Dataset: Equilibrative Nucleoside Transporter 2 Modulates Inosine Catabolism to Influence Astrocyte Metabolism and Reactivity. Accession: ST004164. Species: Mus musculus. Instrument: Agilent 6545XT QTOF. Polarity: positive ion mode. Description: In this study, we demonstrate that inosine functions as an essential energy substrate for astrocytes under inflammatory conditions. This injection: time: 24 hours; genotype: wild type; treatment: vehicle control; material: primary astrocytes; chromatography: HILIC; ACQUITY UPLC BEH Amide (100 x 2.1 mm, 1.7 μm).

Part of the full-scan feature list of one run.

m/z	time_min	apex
176.875	5.30	1.5e3
129.138	5.31	9.7e3
227.223	5.31	6.1e3
160.901	5.31	1.9e3
399.144	5.32	2.3e4
250.092	5.32	2.6e3
324.058	5.32	1.6e3
387.009	5.33	2.8e3
137.045	5.34	1.7e4
357.122	5.35	2.0e3
215.223	5.37	1.8e4
146.165	5.37	5.0e3
203.223	5.37	3.3e3
89.108	5.37	2.2e3
203.149	5.38	1.7e3
98.984	5.44	2.1e3
428.036	5.47	4.0e4
136.062	5.47	2.5e3
465.991	5.47	1.6e3
112.051	5.50	2.4e3
142.026	5.56	4.0e3
164.007	5.57	1.5e3
179.981	5.57	1.9e3
340.080	5.58	1.4e3
728.167	5.67	2.9e4
286.086	5.72	5.7e3
202.976	5.72	1.7e3
71.073	5.73	2.8e3
184.074	5.74	3.2e6
86.097	5.74	2.5e5
125.000	5.74	2.3e5
104.107	5.74	2.1e4
80.974	5.74	6.9e3
367.140	5.75	1.5e5
98.985	5.75	3.8e4
166.063	5.75	2.9e4
222.029	5.75	1.3e4
206.055	5.75	1.3e4
427.105	5.75	8.4e3
62.964	5.75	2.1e3
146.981	5.75	2.0e3
262.051	5.76	1.3e5
184.966	5.76	2.2e3
264.050	5.77	2.3e3
263.052	5.78	6.4e3
340.027	5.81	1.9e3
545.957	5.88	6.2e3
508.003	5.89	6.0e4
360.032	5.90	1.4e3
529.983	5.91	5.0e3
247.094	5.92	2.7e3
136.062	5.96	2.3e4
119.035	5.97	1.4e3
444.030	6.04	1.6e3
130.097	6.11	1.0e4
158.092	6.11	3.0e3
175.119	6.11	1.3e5
116.071	6.11	1.5e4
70.065	6.12	1.5e3
262.050	6.14	4.0e3
184.073	6.15	6.9e4
484.974	6.15	2.6e3
482.269	6.16	1.4e3
613.160	6.17	2.1e5
651.113	6.18	6.5e3
635.139	6.18	5.6e3
189.134	6.22	3.9e3
103.955	6.28	1.6e3
483.990	6.33	1.6e3
112.051	6.36	2.4e3
375.223	6.46	8.3e3
523.996	6.46	3.5e3
130.086	6.47	5.9e3
147.113	6.47	1.8e3
189.159	6.51	1.7e4
260.197	6.63	1.5e4
144.102	6.63	2.1e3
171.149	6.63	1.6e3
242.642	6.64	3.1e3
484.275	6.65	1.5e3
218.149	6.73	2.3e3
144.102	6.85	1.3e5
84.081	6.85	7.1e4
161.129	6.85	3.5e4
72.081	6.85	2.3e4
129.138	6.96	4.3e3
246.182	6.97	1.6e5
127.123	6.97	2.0e3
141.138	6.99	2.1e3
98.096	7.00	2.5e3
230.186	7.01	6.4e3
142.086	7.01	4.4e3
146.165	7.10	3.2e3
358.251	7.11	1.7e3
357.249	7.14	1.1e4
173.074	7.14	4.2e3
261.174	7.15	3.3e4
112.112	7.16	2.0e3
262.176	7.18	2.6e3
89.108	7.18	1.9e3
